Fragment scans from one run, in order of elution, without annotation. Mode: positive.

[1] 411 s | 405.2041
MEDIUM at m/z 357.9961 359.1571 369.1951 377.2350 386.1421 388.1760.
LARGE at m/z 357.1360 387.1630.

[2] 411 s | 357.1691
SMALL at m/z 164.9560.
MEDIUM at m/z 198.0640 210.1110 245.0951 289.1620 312.1500 329.0330 340.2531.
LARGE at m/z 164.0961 244.1221 311.1761.

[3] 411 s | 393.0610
SMALL at m/z 211.0460 277.1241 320.0500 332.1781.
MEDIUM at m/z 266.0050 266.9950 279.0651 314.1320 315.1441 329.3311 333.3000 346.0430 347.2631 348.1060 365.1140 376.1230.
LARGE at m/z 345.1581 375.1230.

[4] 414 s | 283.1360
SMALL at m/z 248.0601 266.0471.
MEDIUM at m/z 211.1181 223.0540 235.1171 236.0961 240.0690 247.0791 265.0640.
LARGE at m/z 239.1121.

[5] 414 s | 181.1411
SMALL at m/z 114.0961.
MEDIUM at m/z 68.0751 70.0781 85.0701 86.1021.
LARGE at m/z 113.0201 153.0771.

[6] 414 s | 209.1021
SMALL at m/z 68.0020.
MEDIUM at m/z 136.0910 149.0561 163.1381 164.0551 165.0511 166.0471 192.0871.
LARGE at m/z 86.0961 181.1991 191.1921.

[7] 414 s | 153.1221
MEDIUM at m/z 66.0380 81.9500 97.0311 109.0611 126.0060 136.1370 137.8740.
LARGE at m/z 70.0121 125.1060.

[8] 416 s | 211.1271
MEDIUM at m/z 167.1141 169.9991 194.0641 195.1260 206.1311 207.0510.
LARGE at m/z 169.0960 193.0661 205.1031.

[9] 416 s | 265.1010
MEDIUM at m/z 169.0261 185.1400 193.1100 206.0880 207.0281 208.0290 211.0791 212.0670 219.1901 221.0990 224.0530 238.1261 246.1651 248.0911.
LARGE at m/z 167.0261 195.0770 222.1141 223.1071 235.1251 236.1750 237.1571 247.0371.

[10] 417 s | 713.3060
SMALL at m/z 415.1230.
MEDIUM at m/z 642.2600 686.2751.
LARGE at m/z 685.2120 695.2740 696.2500.

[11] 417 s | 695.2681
SMALL at m/z 248.0471 373.2350 666.1590 676.5231.
MEDIUM at m/z 285.1100 361.0771 387.1750 390.1631 419.1071 435.1620 537.2040 538.1700 548.1960 558.2310 582.2850 649.1351 650.3931.
LARGE at m/z 418.1781 667.2330 668.2551 677.2451 678.2380.

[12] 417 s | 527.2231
SMALL at m/z 509.1711.
MEDIUM at m/z 171.0481 287.0751 357.1570 412.1611.
LARGE at m/z 286.1070.

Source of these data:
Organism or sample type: Trichophyton erinacei
MS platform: Orbitrap Fusion
Extract: HP-20 resin, acetone eluate
Medium: Sabouraud dextrose broth
Material: culture broth extract
Strain: IMI 101051
Project: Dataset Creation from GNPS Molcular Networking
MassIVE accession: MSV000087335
